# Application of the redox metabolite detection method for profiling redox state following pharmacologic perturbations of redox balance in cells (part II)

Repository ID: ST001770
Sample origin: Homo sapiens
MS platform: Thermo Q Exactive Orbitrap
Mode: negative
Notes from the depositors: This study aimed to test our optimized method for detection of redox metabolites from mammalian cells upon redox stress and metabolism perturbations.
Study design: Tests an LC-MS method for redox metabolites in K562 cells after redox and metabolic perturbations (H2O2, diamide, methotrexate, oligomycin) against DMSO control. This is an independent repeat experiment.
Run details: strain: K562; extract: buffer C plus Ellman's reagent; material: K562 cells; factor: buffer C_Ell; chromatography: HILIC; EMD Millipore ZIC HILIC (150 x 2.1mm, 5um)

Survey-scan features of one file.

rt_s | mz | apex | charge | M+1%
391 | 203.020 | 3.4e5 | - | -
391 | 126.020 | 2.6e5 | - | -
391 | 253.032 | 2.3e5 | - | -
391 | 164.072 | 1.7e5 | - | -
391 | 74.025 | 1.2e5 | - | -
391 | 282.252 | 1.2e5 | - | -
391 | 98.025 | 1.1e5 | - | -
391 | 231.024 | 8.8e4 | - | -
391 | 273.077 | 8.6e4 | - | -
391 | 202.120 | 7.5e4 | - | -
391 | 229.008 | 6.3e4 | - | -
391 | 556.930 | 5.7e4 | - | -
393 | 116.035 | 2.2e5 | - | -
393 | 183.987 | 1.4e5 | - | -
393 | 176.002 | 1.1e5 | - | -
393 | 199.098 | 8.7e4 | - | -
393 | 256.094 | 8.6e4 | - | -
393 | 335.063 | 8.4e4 | - | -
393 | 297.071 | 5.4e4 | - | -
395 | 272.026 | 6.7e4 | - | -
396 | 119.035 | 4.0e5 | - | -
396 | 338.074 | 2.7e5 | 1 | 13
396 | 163.062 | 1.7e5 | - | -
396 | 137.036 | 1.6e5 | - | -
396 | 344.041 | 8.8e4 | - | -
396 | 203.104 | 8.5e4 | - | -
396 | 168.028 | 6.5e4 | - | -
398 | 203.068 | 6.4e5 | 1 | 11
398 | 121.030 | 6.0e5 | - | -
398 | 81.046 | 2.8e5 | - | -
398 | 226.084 | 2.3e5 | 1 | 10
398 | 172.025 | 1.9e5 | - | -
398 | 134.047 | 8.6e4 | - | -
398 | 359.002 | 8.2e4 | - | -
398 | 368.030 | 7.2e4 | - | -
398 | 394.993 | 7.0e4 | - | -
398 | 173.105 | 6.8e4 | - | -
398 | 279.233 | 6.5e4 | 1 | 26
398 | 297.883 | 6.4e4 | - | -
398 | 174.017 | 6.2e4 | - | -
398 | 255.982 | 6.2e4 | - | -
398 | 179.989 | 5.9e4 | - | -
398 | 394.088 | 5.8e4 | - | -
398 | 317.019 | 5.6e4 | - | -
398 | 288.918 | 5.4e4 | - | -
399 | 301.042 | 6.0e4 | - | -
400 | 124.991 | 7.5e5 | - | -
400 | 99.009 | 5.6e5 | - | -
400 | 190.010 | 1.6e5 | - | -
400 | 319.079 | 1.4e5 | - | -
400 | 185.022 | 1.2e5 | - | -
400 | 273.025 | 7.6e4 | - | -
400 | 110.025 | 7.0e4 | - | -
400 | 193.036 | 6.5e4 | - | -
400 | 213.186 | 6.0e4 | - | -
400 | 381.970 | 5.9e4 | - | -
401 | 324.034 | 1.2e5 | - | -
401 | 280.044 | 9.3e4 | - | -
402 | 101.024 | 5.4e5 | - | -
402 | 146.082 | 3.9e5 | - | -
402 | 112.988 | 3.6e5 | - | -
402 | 189.088 | 1.3e5 | - | -
402 | 155.046 | 1.2e5 | - | -
402 | 342.045 | 1.0e5 | - | -
402 | 158.003 | 7.8e4 | - | -
402 | 153.031 | 7.5e4 | - | -
402 | 269.249 | 7.4e4 | - | -
402 | 178.992 | 7.2e4 | - | -
402 | 265.044 | 7.0e4 | - | -
402 | 150.042 | 6.9e4 | - | -
402 | 268.044 | 6.4e4 | - | -
404 | 318.933 | 7.1e5 | 1 | 8
404 | 259.130 | 6.2e5 | 1 | 12
404 | 169.098 | 1.6e5 | - | -
404 | 316.740 | 1.5e5 | - | -
404 | 293.115 | 9.1e4 | 1 | 25
404 | 241.218 | 9.1e4 | - | -
404 | 171.067 | 8.7e4 | - | -
404 | 140.036 | 6.8e4 | - | -
404 | 250.033 | 6.8e4 | - | -
404 | 215.838 | 6.7e4 | - | -
404 | 821.580 | 5.6e4 | - | -
404 | 435.090 | 5.6e4 | - | -
406 | 387.822 | 2.5e5 | 1 | 11
406 | 300.922 | 7.5e4 | - | -
407 | 100.986 | 3.2e5 | - | -
407 | 246.062 | 1.9e5 | 1 | 11
407 | 334.991 | 1.4e5 | 1 | 17
407 | 149.046 | 1.2e5 | - | -
407 | 172.992 | 9.8e4 | - | -
407 | 296.476 | 6.5e4 | - | -
409 | 112.988 | 4.4e5 | - | -
409 | 81.046 | 3.0e5 | - | -
409 | 353.037 | 2.4e5 | 1 | 13
409 | 594.963 | 5.9e4 | - | -
411 | 161.009 | 9.8e5 | 1 | 5
411 | 117.075 | 8.3e5 | 1 | 3
411 | 180.034 | 6.0e5 | 1 | 6
411 | 101.024 | 5.2e5 | - | -
411 | 820.576 | 1.0e5 | - | -
411 | 177.092 | 9.6e4 | - | -
411 | 533.984 | 5.4e4 | 1 | 17
412 | 593.961 | 1.7e5 | - | -
412 | 354.051 | 1.1e5 | - | -
412 | 384.098 | 6.1e4 | - | -
413 | 99.009 | 8.9e5 | 1 | 5
413 | 121.030 | 8.1e5 | - | -
413 | 235.122 | 2.4e5 | - | -
413 | 280.069 | 2.1e5 | 1 | 10
413 | 170.997 | 1.8e5 | - | -
413 | 372.062 | 1.5e5 | 1 | 19
413 | 122.968 | 1.2e5 | - | -
413 | 188.940 | 9.4e4 | - | -
413 | 157.026 | 6.7e4 | - | -
413 | 192.034 | 6.3e4 | - | -
413 | 92.022 | 5.6e4 | - | -
415 | 122.086 | 5.2e5 | - | -
415 | 159.067 | 2.2e5 | - | -
415 | 256.237 | 1.1e5 | - | -
415 | 116.929 | 1.0e5 | - | -
415 | 118.076 | 9.5e4 | - | -
415 | 117.069 | 8.7e4 | - | -
415 | 384.062 | 6.2e4 | - | -
415 | 171.041 | 5.7e4 | - | -
415 | 242.176 | 5.6e4 | - | -
416 | 242.080 | 5.4e4 | - | -
417 | 112.988 | 4.5e5 | - | -
417 | 304.068 | 2.1e5 | 1 | 16
417 | 215.068 | 9.1e4 | - | -
417 | 325.043 | 7.7e4 | - | -
417 | 294.180 | 6.9e4 | - | -
417 | 152.023 | 6.0e4 | - | -
417 | 159.030 | 5.6e4 | - | -
420 | 458.903 | 1.6e5 | 1 | 16
420 | 167.058 | 6.6e4 | - | -
422 | 213.002 | 1.3e5 | - | -
422 | 387.019 | 1.1e5 | - | -
422 | 252.994 | 6.5e4 | - | -
423 | 405.030 | 1.6e5 | 1 | 16
424 | 115.004 | 5.0e5 | - | -
424 | 152.981 | 1.3e5 | - | -
424 | 173.057 | 1.1e5 | - | -
424 | 343.029 | 6.4e4 | - | -
424 | 525.046 | 5.9e4 | - | -
424 | 129.014 | 5.9e4 | - | -
426 | 187.098 | 2.6e5 | - | -
426 | 191.011 | 7.2e4 | - | -
426 | 154.088 | 6.4e4 | - | -
428 | 112.988 | 4.3e5 | - | -
428 | 193.024 | 1.8e5 | - | -
428 | 355.001 | 1.8e5 | 1 | 26
428 | 233.031 | 1.6e5 | 1 | 3
428 | 245.039 | 1.5e5 | 1 | 15
428 | 235.171 | 1.1e5 | - | -
428 | 131.024 | 9.7e4 | - | -
428 | 294.994 | 8.0e4 | - | -
428 | 206.047 | 7.7e4 | - | -
428 | 105.046 | 7.6e4 | - | -
428 | 251.018 | 6.2e4 | - | -
428 | 116.960 | 5.5e4 | - | -
430 | 784.156 | 3.1e5 | 1 | 33
430 | 365.037 | 3.0e5 | 1 | 15
430 | 80.965 | 2.4e5 | - | -
430 | 194.991 | 1.9e5 | - | -
430 | 391.572 | 1.6e5 | - | -
430 | 168.082 | 1.5e5 | - | -
430 | 114.051 | 1.0e5 | - | -
430 | 369.008 | 1.0e5 | 1 | 22
430 | 260.013 | 8.5e4 | - | -
430 | 188.024 | 8.0e4 | - | -
430 | 238.031 | 7.3e4 | - | -
430 | 219.969 | 6.3e4 | - | -
433 | 99.009 | 7.9e5 | - | -
433 | 120.070 | 3.9e5 | - | -
433 | 115.053 | 1.8e5 | - | -
433 | 288.073 | 1.3e5 | - | -
433 | 115.040 | 1.1e5 | - | -
433 | 154.049 | 8.1e4 | - | -
433 | 228.000 | 8.0e4 | - | -
433 | 176.020 | 7.0e4 | - | -
433 | 485.203 | 6.9e4 | - | -
433 | 373.023 | 6.6e4 | - | -
433 | 185.987 | 5.6e4 | - | -
434 | 429.152 | 1.7e5 | 1 | 28
435 | 208.986 | 2.3e5 | - | -
435 | 103.999 | 1.2e5 | - | -
435 | 238.128 | 9.5e4 | - | -
435 | 226.072 | 8.2e4 | - | -
435 | 177.041 | 7.7e4 | - | -
435 | 88.988 | 6.5e4 | - | -
435 | 201.077 | 5.9e4 | - | -
435 | 215.093 | 5.9e4 | - | -
435 | 187.061 | 5.8e4 | - | -
435 | 103.004 | 5.7e4 | - | -
435 | 284.268 | 5.6e4 | - | -
437 | 239.140 | 1.2e5 | 1 | 19
437 | 411.142 | 9.2e4 | - | -
437 | 172.025 | 8.4e4 | - | -
437 | 303.036 | 7.0e4 | - | -
437 | 398.048 | 6.8e4 | - | -
